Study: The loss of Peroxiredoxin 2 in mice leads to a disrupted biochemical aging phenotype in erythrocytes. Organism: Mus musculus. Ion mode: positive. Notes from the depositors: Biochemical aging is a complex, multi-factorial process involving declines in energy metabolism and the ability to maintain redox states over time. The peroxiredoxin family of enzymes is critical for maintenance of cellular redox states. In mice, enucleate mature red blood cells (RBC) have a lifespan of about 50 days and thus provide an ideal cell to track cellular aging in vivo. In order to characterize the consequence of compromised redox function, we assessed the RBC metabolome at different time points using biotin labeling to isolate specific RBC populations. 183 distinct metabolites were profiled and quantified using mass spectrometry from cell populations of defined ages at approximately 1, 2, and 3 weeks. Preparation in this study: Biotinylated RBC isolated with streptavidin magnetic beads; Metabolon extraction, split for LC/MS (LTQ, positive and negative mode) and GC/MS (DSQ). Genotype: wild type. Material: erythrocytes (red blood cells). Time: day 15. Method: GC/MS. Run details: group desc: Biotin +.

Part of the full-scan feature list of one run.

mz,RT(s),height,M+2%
339.4,729,6.4e4,-
255.2,729,6.3e4,-
297.4,729,6.1e4,-
72.2,729,2.7e5,-
57.1,729,2.3e5,-
67.1,729,1.5e5,-
71.2,729,1.4e5,-
97.1,729,1.3e5,-
95.2,729,1.1e5,-
83.2,729,1.1e5,-
56.1,729,1.0e5,-
79.1,729,8.5e4,-
144.2,729,8.4e4,-
84.1,729,7.7e4,-
132.7,729,6.9e4,-
115.0,729,6.2e4,-
78.0,729,6.1e4,-
61.1,729,6.1e4,-
54.3,729,6.0e4,-
217.2,730,7.7e4,-
298.7,730,6.6e4,-
135.2,730,6.2e4,-
191.5,731,7.6e4,-
204.4,733,7.2e4,-
72.1,734,7.2e4,-
191.1,734,9.4e4,-
96.1,734,8.0e4,-
220.9,734,7.4e4,-
221.2,734,8.0e4,-
206.4,734,7.7e4,-
148.1,735,9.4e4,-
132.7,735,6.5e4,-
69.0,736,9.2e4,-
91.0,736,6.0e4,-
72.3,737,7.9e4,-
76.6,737,6.7e4,-
205.3,737,8.4e4,-
149.1,737,6.4e4,-
117.1,738,6.4e4,-
206.5,738,1.3e5,-
148.1,738,9.7e4,-
115.1,738,7.7e4,-
146.4,739,1.1e5,-
72.3,739,6.6e4,-
193.0,739,6.0e4,-
147.4,741,2.1e5,-
281.2,741,1.1e5,-
205.2,741,8.2e4,-
203.5,741,7.3e4,-
204.2,741,1.7e5,-
206.1,743,1.1e5,-
191.1,743,1.2e5,-
76.0,743,6.3e4,-
146.6,744,1.4e5,-
206.7,744,1.6e5,-
103.9,744,9.0e4,-
209.2,744,8.9e4,-
104.2,744,2.3e5,-
134.1,744,1.3e5,-
56.1,744,1.2e5,-
132.5,744,1.2e5,-
65.1,744,1.1e5,-
103.1,744,1.0e5,-
300.3,744,1.0e5,-
79.2,744,9.9e4,-
131.1,744,9.3e4,-
95.2,744,8.7e4,-
301.1,744,8.1e4,-
85.3,744,7.3e4,-
54.1,744,6.7e4,-
135.2,744,6.5e4,-
116.8,744,6.2e4,-
90.1,745,2.4e5,-
69.1,745,2.3e5,-
118.2,745,1.7e5,-
77.0,745,1.4e5,-
78.1,745,1.4e5,-
89.3,745,1.4e5,-
119.1,745,1.3e5,-
106.1,745,1.2e5,-
97.2,745,9.7e4,-
117.1,745,9.3e4,-
70.2,745,7.8e4,-
132.2,745,6.7e4,-
64.5,745,6.5e4,-
96.1,745,8.7e4,-
78.7,745,6.6e4,-
68.2,745,6.4e4,-
72.2,747,1.1e5,-
132.8,747,6.9e4,-
221.2,749,8.6e4,-
133.1,749,1.1e5,-
305.3,750,8.8e4,-
205.2,750,9.1e4,-
86.2,750,6.4e4,-
205.4,750,1.5e5,-
299.2,750,1.4e5,-
217.2,750,1.3e5,-
204.3,750,9.0e4,-
190.7,750,6.8e4,-
282.2,750,6.7e4,-
148.2,751,7.5e4,-
132.7,751,8.2e4,-
149.0,752,1.0e5,-
193.1,752,6.1e4,-
220.9,753,7.5e4,-
146.8,753,2.5e5,-
206.0,753,7.4e4,-
71.9,753,7.4e4,-
72.5,754,1.5e5,-
95.0,754,7.2e4,-
97.1,754,6.8e4,-
56.0,754,6.1e4,-
265.2,754,6.1e4,-
57.1,754,7.9e4,-
84.2,754,6.9e4,-
83.2,754,6.6e4,-
148.9,755,6.4e4,-
206.3,755,8.8e4,-
106.1,755,3.0e5,-
117.1,755,2.4e5,-
78.1,755,2.2e5,-
77.0,755,1.9e5,-
119.1,755,1.9e5,-
129.1,755,1.9e5,-
81.1,755,1.4e5,-
131.1,755,1.3e5,-
69.1,755,1.3e5,-
150.2,755,1.2e5,-
120.9,755,1.2e5,-
145.1,755,1.1e5,-
95.2,755,1.1e5,-
120.1,755,9.9e4,-
96.1,755,9.8e4,-
115.7,755,9.1e4,-
92.2,755,8.5e4,-
66.0,755,8.2e4,-
65.1,755,7.8e4,-
149.2,755,7.0e4,-
144.1,755,6.7e4,-
71.1,755,6.4e4,-
57.2,755,6.3e4,-
54.1,755,6.3e4,-
131.9,755,6.3e4,-
55.1,756,2.7e5,-
91.1,756,2.4e5,-
133.1,756,1.6e5,-
105.0,756,1.5e5,-
131.0,756,1.3e5,-
107.0,756,1.2e5,-
94.1,756,1.1e5,-
148.1,756,1.0e5,-
159.1,756,6.6e4,-
128.3,756,6.4e4,-
59.0,756,6.3e4,-
72.0,756,6.2e4,-
258.1,757,1.8e5,-
72.4,757,1.6e5,-
267.2,757,6.7e4,-
203.5,758,6.2e4,-
56.2,759,9.2e4,-
93.3,759,8.6e4,-
57.1,759,8.7e4,-
129.1,760,9.9e4,-
94.5,760,6.5e4,-
193.1,760,7.2e4,-
146.3,761,9.1e4,-
221.1,761,7.5e4,-
193.0,761,6.2e4,-
57.1,762,6.6e4,-
55.0,762,9.6e4,-
131.1,762,6.3e4,-
205.2,762,7.2e4,-
318.1,762,1.2e5,-
206.3,762,1.0e5,-
132.5,762,8.2e4,-
319.3,762,6.0e4,-
299.2,763,1.7e5,16
315.1,763,1.0e5,-
59.0,763,7.2e4,-
282.1,763,6.0e4,-
72.3,764,1.7e5,-
117.0,764,6.5e4,-
93.0,765,8.1e4,-
341.1,765,6.6e4,-
91.1,765,6.5e4,-
96.0,765,1.0e5,-
95.1,766,8.7e4,-
193.2,766,6.7e4,-
205.2,766,1.0e5,-
77.3,766,7.0e4,-
191.1,767,1.2e5,-
149.2,767,6.1e4,-
146.6,767,1.4e5,-
205.8,767,6.7e4,-
209.2,768,1.0e5,-
206.6,769,1.8e5,-
131.1,769,1.1e5,-
281.4,770,7.7e4,-
119.1,770,6.6e4,-
96.1,771,8.9e4,-
282.0,771,6.4e4,-
191.4,771,6.6e4,-
133.2,772,7.2e4,-
280.7,772,6.6e4,-
69.1,772,6.6e4,-
221.2,773,8.8e4,-
206.3,773,8.9e4,-
74.6,775,1.8e5,-
129.1,775,7.0e4,-
133.3,776,7.5e4,-
95.3,776,6.2e4,-
280.7,776,7.0e4,-
146.6,777,1.6e5,-
96.8,777,6.9e4,-
193.1,777,7.1e4,-
341.0,777,6.9e4,-
204.3,778,1.3e5,-
205.4,778,9.5e4,-
221.2,778,6.4e4,-
95.0,779,7.6e4,-
191.3,779,6.9e4,-
283.2,779,6.3e4,-
298.7,780,7.8e4,-
129.0,780,8.2e4,-
57.1,780,6.6e4,-
299.3,780,1.3e5,-
221.2,781,6.5e4,-
326.9,781,7.1e4,-
146.5,781,1.0e5,-
206.4,781,9.3e4,-
205.4,781,6.1e4,-
282.2,782,9.8e4,-
190.7,782,6.2e4,-
96.2,782,1.1e5,-
72.4,783,1.3e5,-
86.3,783,6.1e4,-
90.0,784,1.5e5,-
69.1,784,1.4e5,-
329.3,784,1.2e5,-
206.1,784,8.6e4,-
68.1,784,7.8e4,-
103.0,784,7.1e4,-
70.2,784,6.2e4,-
78.1,784,2.3e5,-
56.1,784,1.9e5,-
119.1,784,1.6e5,-
77.1,784,1.6e5,-
117.1,784,1.5e5,-
79.1,784,1.5e5,-
85.2,784,1.5e5,-
106.1,784,1.3e5,-
97.1,784,1.2e5,-
65.1,784,1.0e5,-
83.1,784,1.0e5,-
95.0,784,9.3e4,-
70.0,784,8.6e4,-
131.0,784,8.2e4,-
67.2,784,7.1e4,-
81.1,784,6.6e4,-
118.2,784,6.3e4,-
131.9,784,6.2e4,-
89.2,784,1.3e5,-
68.8,784,7.6e4,-
146.2,785,1.0e5,-
132.6,785,7.7e4,-
372.2,785,1.8e5,-
191.1,786,1.1e5,-
206.3,786,7.9e4,-
71.1,786,7.3e4,-
221.2,786,7.0e4,-
311.3,786,6.2e4,-
149.1,787,2.9e5,7
167.0,787,1.3e5,-
57.1,787,9.8e4,-
283.2,787,6.3e4,-
132.3,787,8.6e4,-
74.6,787,1.4e5,-
69.2,787,6.2e4,-
72.5,789,2.1e5,-
149.1,789,7.8e4,-
96.0,790,1.2e5,-
93.1,790,1.2e5,-
67.1,790,8.4e4,-
117.1,790,7.8e4,-
129.2,790,7.6e4,-
107.2,790,7.2e4,-
281.1,790,2.1e5,-
79.1,790,1.4e5,-
91.1,790,1.1e5,-
232.2,790,1.0e5,-
119.1,790,8.6e4,-
81.1,790,6.8e4,-
260.3,790,6.6e4,-
190.6,790,6.4e4,-
132.2,790,7.0e4,-
76.1,790,6.7e4,-
217.1,790,6.7e4,-
209.1,790,1.2e5,-
300.1,790,7.3e4,-
206.3,791,1.4e5,-
96.4,791,7.5e4,-
311.2,791,1.4e5,-
299.2,792,1.7e5,-
95.2,793,9.3e4,-
51.2,793,6.4e4,-
72.0,793,1.0e5,-
220.9,793,6.4e4,-
205.3,794,7.6e4,-
315.1,794,6.2e4,-
101.1,794,6.7e4,-
191.0,795,9.5e4,-
281.0,795,2.0e5,-
221.2,795,1.5e5,-
355.3,795,8.5e4,-
192.1,796,7.4e4,-
280.3,796,7.3e4,-
74.1,796,1.2e5,-
313.1,796,6.8e4,-
95.3,796,6.6e4,-
132.2,797,7.6e4,-
204.9,797,6.1e4,-
146.3,798,6.4e4,-
265.1,799,6.4e4,-
191.1,800,1.3e5,-
56.2,800,6.1e4,-
206.1,800,1.2e5,-
191.3,800,8.2e4,-
81.0,800,6.2e4,-
341.2,800,1.3e5,-
149.1,800,7.9e4,-
133.1,801,1.1e5,-
148.2,801,9.2e4,-
59.2,801,7.3e4,-
72.3,801,1.6e5,-
205.3,802,6.9e4,-
205.8,802,6.2e4,-
274.3,802,1.1e5,-
146.3,802,9.7e4,-
132.2,802,8.2e4,-
117.1,802,7.8e4,-
71.2,802,6.2e4,-
299.1,802,1.3e5,-
55.1,802,1.1e5,-
548.2,802,8.3e4,-
129.2,802,7.9e4,-
343.0,802,6.4e4,-
206.6,802,1.6e5,-
193.1,802,1.1e5,-
156.0,802,7.9e4,-
342.2,802,6.3e4,-
77.1,803,1.0e5,-
283.0,803,6.3e4,-
135.2,803,6.9e4,-
325.1,803,6.3e4,-
206.3,803,1.4e5,-
190.8,803,7.9e4,-
190.2,804,6.3e4,-
146.1,805,6.2e4,-
295.3,806,6.1e4,-
96.0,806,1.0e5,-
205.2,807,7.6e4,-
135.1,807,6.2e4,-
191.5,808,6.5e4,-
55.1,808,9.8e4,-
192.1,808,6.5e4,-
131.1,808,6.5e4,-
93.2,808,6.5e4,-
146.4,809,8.4e4,-
97.1,809,6.3e4,-
341.0,809,1.2e5,-
206.3,810,1.9e5,-
93.0,811,7.0e4,-
342.0,811,6.7e4,-
205.1,812,6.4e4,-
299.3,812,1.4e5,-
193.2,813,8.9e4,-
190.9,813,7.8e4,-
163.2,813,6.1e4,-
221.2,813,1.3e5,-
149.2,813,8.1e4,-
282.2,814,1.1e5,-
145.0,814,7.5e4,-
146.6,814,1.4e5,-
96.0,814,1.2e5,-
193.1,815,8.1e4,-
93.1,815,6.9e4,-
72.1,815,8.1e4,-
267.1,815,6.7e4,-
221.1,815,1.2e5,-
78.3,816,7.0e4,-
222.3,816,6.6e4,-
355.1,816,8.7e4,-
265.1,816,6.8e4,-
309.3,816,7.4e4,-
95.2,817,6.7e4,-
192.8,817,7.6e4,-
148.3,817,7.4e4,-
117.1,818,6.8e4,-
340.8,818,6.6e4,-
